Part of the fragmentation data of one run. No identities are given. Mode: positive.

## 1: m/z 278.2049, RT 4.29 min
Major (above 20% of base peak) at m/z 55.0562 97.0677 97.1041 115.0788 125.0637 125.0998 189.1179.
Moderate (5-20%) at m/z 57.0354 59.0510 67.0562 69.0720 79.0564 81.0722 83.0879 91.0568 93.0726 95.0885 101.0627 105.0724 107.0885 109.0682 111.0473 123.0838 143.0746 171.1064 179.1473 201.0513 207.1445 215.1339 219.0628 243.1296.
Minor (below 5%) at m/z 73.0671 83.0513 99.0471 181.1263.

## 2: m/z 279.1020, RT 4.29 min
Major (above 20% of base peak) at m/z 149.0277 201.0523 219.0631 279.1012.
Moderate (5-20%) at m/z 97.0677 115.0789 189.1174 206.1234.
Minor (below 5%) at m/z 55.0561 57.0717 67.0563 69.0721 81.0721 97.1042 116.0823 121.0318 123.1202 173.0566 190.1211.

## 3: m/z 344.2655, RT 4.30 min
Major (above 20% of base peak) at m/z 72.0829 86.0989 185.1705 213.1661.
Moderate (5-20%) at m/z 55.0560 245.1929.
Minor (below 5%) at m/z 199.1865 227.1810.

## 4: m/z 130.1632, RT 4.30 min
Major (above 20% of base peak) at m/z 88.1146 130.1629.
Moderate (5-20%) at m/z 57.0718 74.0258 74.0986 87.0068.
Minor (below 5%) at m/z 70.0671 71.9314 78.0010 84.0468 84.0832 85.0673 88.0072 89.9425 96.0121 103.0573 107.9537 113.9669.

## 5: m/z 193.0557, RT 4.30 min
Major (above 20% of base peak) at m/z 133.0324 193.0553.
Moderate (5-20%) at m/z 137.0639 178.0313.
Minor (below 5%) at m/z 122.0399 149.0643 150.0358 165.0595.

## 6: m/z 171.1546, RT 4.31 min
Major (above 20% of base peak) at m/z 55.0562 72.0465 83.0880 89.0736 93.0728 107.0885 111.0838 125.0999 148.9816 171.1543.
Moderate (5-20%) at m/z 69.0721 89.9424 107.9536 130.9702 153.0954.
Minor (below 5%) at m/z 71.9315 97.1043 111.0465 125.9643.

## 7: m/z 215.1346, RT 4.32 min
Major (above 20% of base peak) at m/z 67.0564 91.0569 105.0731 109.1045 133.1051 151.1164 215.1340.
Moderate (5-20%) at m/z 55.0561 79.0564 81.0724 83.0516 93.0727 95.0518 95.0884 97.0677 107.0887 119.0889 123.0837 123.1203 137.1004 161.1013 179.1118 197.1225.
Minor (below 5%) at m/z 55.0197 57.0353 57.0715 69.0719 71.0511 85.0673 91.0901 99.0464 125.9049 143.0897 154.1052 169.1274.

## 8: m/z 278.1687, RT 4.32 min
Major (above 20% of base peak) at m/z 97.0676 115.0789 125.0634 189.1178.
Moderate (5-20%) at m/z 55.0561 57.0354 69.0719 79.0564 81.0722 83.0880 97.1041 101.0630 109.0680 123.0842 125.0998 143.0742 169.0909 181.1276 215.1342.
Minor (below 5%) at m/z 59.0511 67.0563 73.0667 91.0569 95.0884 111.0475 117.0732 121.1047 137.0998 165.0966 171.1066 207.1422 235.1136 243.1301.

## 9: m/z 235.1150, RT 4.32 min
Major (above 20% of base peak) at m/z 86.0990 147.0962 191.0873 217.1037 235.1147.
Moderate (5-20%) at m/z 118.0687 145.0805 161.1122 173.0763 189.1081.
Minor (below 5%) at m/z 120.0844 174.0840 202.0803.

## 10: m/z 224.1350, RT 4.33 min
Major (above 20% of base peak) at m/z 79.0566 93.0727 121.0686 165.0595 224.1348.
Moderate (5-20%) at m/z 58.0671 60.0828 91.0570 119.0524.
Minor (below 5%) at m/z 53.0405 77.0410 95.0520 96.9406 103.0574 105.0478 113.9671 155.9796 200.9778.

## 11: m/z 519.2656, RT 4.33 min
Major (above 20% of base peak) at m/z 138.0957 272.1361.
Moderate (5-20%) at m/z 107.0525 123.0476 154.0906 254.1251 288.1312 382.1763 519.2642.
Minor (below 5%) at m/z 136.0797 212.1138 260.1367 397.2231.

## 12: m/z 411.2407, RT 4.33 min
Major (above 20% of base peak) at m/z 107.0523 138.0954 180.1072 274.1516.
Moderate (5-20%) at m/z 108.0839 120.0843 168.1069 305.1946 411.2397.
Minor (below 5%) at m/z 162.0960 214.1290.

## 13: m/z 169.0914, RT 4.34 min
Major (above 20% of base peak) at m/z 81.0723 109.0681 123.0841.
Moderate (5-20%) at m/z 79.0566 111.0474 127.0793 169.0908.
Minor (below 5%) at m/z 69.0355 151.0797.

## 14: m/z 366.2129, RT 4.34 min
Major (above 20% of base peak) at m/z 86.0989 120.0842 173.1336 201.1291.
Moderate (5-20%) at m/z 60.0464 87.0579 128.1108 166.0916 242.1564.
Minor (below 5%) at m/z 81.0722.

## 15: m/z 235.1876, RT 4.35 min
Major (above 20% of base peak) at m/z 86.0989 147.0960 191.0871 217.1035 235.1875.
Moderate (5-20%) at m/z 118.0686 145.0802 161.1118 173.0760 189.1079.
Minor (below 5%) at m/z 120.0843 174.0842.

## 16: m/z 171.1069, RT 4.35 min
Major (above 20% of base peak) at m/z 55.0561 69.0719 72.0465 83.0879 89.0735 93.0728 111.0837 125.0997.
Moderate (5-20%) at m/z 107.0889 130.9707 148.9813 153.0954.
Minor (below 5%) at m/z 89.9428 111.0475 141.9838 156.1035 171.1057.

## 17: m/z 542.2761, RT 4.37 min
Major (above 20% of base peak) at m/z 137.0638 163.0800 327.1682.
Moderate (5-20%) at m/z 131.0530 133.0689 135.0847 145.0687 151.0797 295.1403.
Minor (below 5%) at m/z 70.0673 103.0573 121.0686 122.0398 203.1130 345.1790.

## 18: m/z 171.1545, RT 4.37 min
Major (above 20% of base peak) at m/z 55.0562 69.0719 72.0466 83.0879 89.0736 89.9428 93.0726 111.0838 125.0998 148.9815 171.1542.
Moderate (5-20%) at m/z 95.0518 107.0885 107.9535 130.9702 153.0953.
Minor (below 5%) at m/z 71.9314 79.0565 111.0469 152.8650 168.8979.

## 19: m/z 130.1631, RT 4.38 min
Major (above 20% of base peak) at m/z 88.1147 130.1629.
Moderate (5-20%) at m/z 57.0718 74.0257 74.0985 87.0065.
Minor (below 5%) at m/z 65.9127 71.9314 78.0010 84.0468 84.0832 86.0901 89.9425 107.9537 113.9666.

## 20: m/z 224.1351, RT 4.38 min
Major (above 20% of base peak) at m/z 79.0565 93.0726 121.0683 165.0594 224.1345.
Moderate (5-20%) at m/z 58.0670 60.0827 71.0513 91.0568 119.0528 126.0257.
Minor (below 5%) at m/z 53.0404 95.0516 99.0468 103.0571 105.0480 113.9670 141.9626 155.9795 159.9747 164.0423 200.9776 206.0540.

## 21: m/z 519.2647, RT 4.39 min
Major (above 20% of base peak) at m/z 138.0954 272.1357 382.1753.
Moderate (5-20%) at m/z 107.0522 123.0476 136.0798 154.0903 254.1245 288.1321 519.2654.
Minor (below 5%) at m/z 94.0679 200.1126 212.1134 260.1353 276.1318 366.1797.

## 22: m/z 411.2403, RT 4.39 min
Major (above 20% of base peak) at m/z 138.0954 180.1071.
Moderate (5-20%) at m/z 107.0522 108.0838 168.1068 274.1514 305.1945 411.2393.
Minor (below 5%) at m/z 120.0842.

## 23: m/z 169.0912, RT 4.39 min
Major (above 20% of base peak) at m/z 81.0723 109.0680 111.0474 123.0841.
Moderate (5-20%) at m/z 79.0566 127.0788 169.0910.
Minor (below 5%) at m/z 69.0355 95.0879 99.0833 109.1047 111.0840 151.0798.

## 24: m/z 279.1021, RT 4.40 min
Major (above 20% of base peak) at m/z 149.0277 201.0521 219.0632 279.1013.
Moderate (5-20%) at m/z 173.0566.
Minor (below 5%) at m/z 57.0717 97.0674 115.0784 121.0321 171.0417.

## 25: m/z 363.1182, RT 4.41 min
Major (above 20% of base peak) at m/z 149.0641 151.0436 178.0674 196.0786.
Moderate (5-20%) at m/z 67.0563 71.0149 79.0565 81.0723 93.0727 95.0519 107.0522 121.0685 125.0634 133.0322 135.0481 137.0645 153.0590 163.0434 163.0799 165.0590 167.0754 177.0598 195.0703 291.2035.
Minor (below 5%) at m/z 91.0568 95.0884 97.0675 109.0680 123.0478 147.0481 150.0721 155.1107 193.0564 211.0649 309.2126 363.1165.

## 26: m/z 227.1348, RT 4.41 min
Major (above 20% of base peak) at m/z 55.0561 97.1040 125.0999 167.0752 227.1339.
Moderate (5-20%) at m/z 67.0563 79.0565 81.0722 83.0882 93.0726 107.0887 109.0677 111.0478 121.1052 123.0839 133.1056 139.1156 145.1059 167.1118 177.0600 183.1841 183.9216 189.1179 209.1228 221.2627.
Minor (below 5%) at m/z 55.0198.

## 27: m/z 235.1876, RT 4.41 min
Major (above 20% of base peak) at m/z 86.0989 235.1875.
Moderate (5-20%) at m/z 55.0197 95.0519 141.0588.
Minor (below 5%) at m/z 58.0671 67.0563 107.0524 123.0477.

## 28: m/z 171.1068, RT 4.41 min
Major (above 20% of base peak) at m/z 55.0561 69.0721 72.0465 83.0879 89.0735 93.0727 111.0837 125.0999.
Moderate (5-20%) at m/z 89.9424 107.0888 130.9702 148.9814 153.0957.
Minor (below 5%) at m/z 79.0565 81.0722 97.0676 109.8476 169.1011.

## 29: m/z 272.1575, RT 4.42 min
Major (above 20% of base peak) at m/z 111.0473 167.1117 255.1303.
Moderate (5-20%) at m/z 81.0721 109.0680 121.1048 123.1203 139.1157 173.1007 191.1119 209.1237 219.1079 237.1186.
Minor (below 5%) at m/z 101.0627 145.1060 149.1003 159.0846 177.0960 201.0974 272.1579.

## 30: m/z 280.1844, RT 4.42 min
Major (above 20% of base peak) at m/z 55.0561 83.0880 97.1042 125.0999 149.0276 189.1180 227.1346 245.1453.
Moderate (5-20%) at m/z 50.9156 57.0354 67.0563 69.0355 69.0719 81.0727 97.0677 101.0625 107.0886 150.0310 153.0952 172.0186 202.0560 203.7640 216.0757 220.0669 259.7531.

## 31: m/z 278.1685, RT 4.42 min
Major (above 20% of base peak) at m/z 69.0720 97.0676 115.0786 197.1229 215.1340.
Moderate (5-20%) at m/z 55.0561 57.0355 67.0563 71.0149 79.0566 81.0722 83.0878 91.0572 97.1040 101.0626 107.0887 109.0682 109.1044 123.0840 123.1202 125.0634 125.0997 127.1156 133.1051 143.0746 143.1619 153.0954 169.0907 171.1056 179.1114 189.1174 222.0901 225.1189 243.1286 249.8918.
Minor (below 5%) at m/z 52.9201.

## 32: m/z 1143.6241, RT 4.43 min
Major (above 20% of base peak) at m/z 70.0672 72.0829 86.0989 127.0907 155.0862 284.1319.
Moderate (5-20%) at m/z 84.0470 102.0582 256.1368 369.2245 397.2184 1038.5646.
Minor (below 5%) at m/z 98.0268 134.9546 186.1290 197.1337 300.1674 664.9349 816.1118 991.7834.

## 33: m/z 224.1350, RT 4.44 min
Major (above 20% of base peak) at m/z 79.0566 93.0726 121.0684 165.0595 224.1346.
Moderate (5-20%) at m/z 58.0671 60.0828 91.0570 113.9671 119.0527.
Minor (below 5%) at m/z 53.0403 95.0517 103.0573 126.0256 141.9631 155.9793 159.9735 200.9784.

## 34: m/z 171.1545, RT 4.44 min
Major (above 20% of base peak) at m/z 55.0561 72.0465 83.0879 89.0735 111.0837 125.0998 148.9818 171.1542.
Moderate (5-20%) at m/z 69.0721 89.9426 93.0726 107.0888 107.9533 130.9704 153.0954.
Minor (below 5%) at m/z 64.0679 79.0563 93.1182 111.0472.

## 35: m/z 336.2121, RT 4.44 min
Major (above 20% of base peak) at m/z 95.0883 97.0678 99.0469 101.0628 109.0680 111.0476 115.0789 123.0841 169.0909.
Moderate (5-20%) at m/z 51.9114 52.9939 55.0562 57.0354 59.0511 67.0564 69.0719 79.0565 81.0723 88.0784 99.0837 103.0420 107.0521 109.1045 120.0713 121.1049 125.0636 141.0958 157.0905 206.1081 230.0880 283.1624 301.1734.

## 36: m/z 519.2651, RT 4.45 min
Major (above 20% of base peak) at m/z 138.0954 272.1358 382.1754.
Moderate (5-20%) at m/z 107.0524 123.0476 136.0792 154.0907 212.1132 254.1251 288.1311 519.2668.
Minor (below 5%) at m/z 200.1126 257.1120 260.1355 276.1311.

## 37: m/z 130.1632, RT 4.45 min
Major (above 20% of base peak) at m/z 88.1146 130.1629.
Moderate (5-20%) at m/z 57.0719 74.0258 74.0985 87.0065.
Minor (below 5%) at m/z 78.0010 84.0469 84.0832 84.9713 86.0993 87.0739 89.9425 90.0755 103.0573 107.9539 111.0045 112.0788 113.9669.

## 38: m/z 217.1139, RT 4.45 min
Major (above 20% of base peak) at m/z 55.0561 83.0516 101.0628 111.0473 155.0749 173.0860 217.1134.
Moderate (5-20%) at m/z 87.0465 89.0257 89.0624 113.0631 127.0791 129.0590 199.1025.
Minor (below 5%) at m/z 59.0511.

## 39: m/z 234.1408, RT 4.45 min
Major (above 20% of base peak) at m/z 111.0473 155.0747 173.0860 217.1133.
Moderate (5-20%) at m/z 55.0561 83.0516 89.0623 101.0626 199.1022.
Minor (below 5%) at m/z 99.0469 129.0581.

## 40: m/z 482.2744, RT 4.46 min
Major (above 20% of base peak) at m/z 153.1319.
Moderate (5-20%) at m/z 71.0513 73.0305 81.0723 85.0309 93.0726 97.0314 107.0886 135.1209.
Minor (below 5%) at m/z 57.0354 69.0356 97.0674 127.0427 133.0531 145.0538.

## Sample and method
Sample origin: Mus musculus
Acquired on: Q Exactive
Study: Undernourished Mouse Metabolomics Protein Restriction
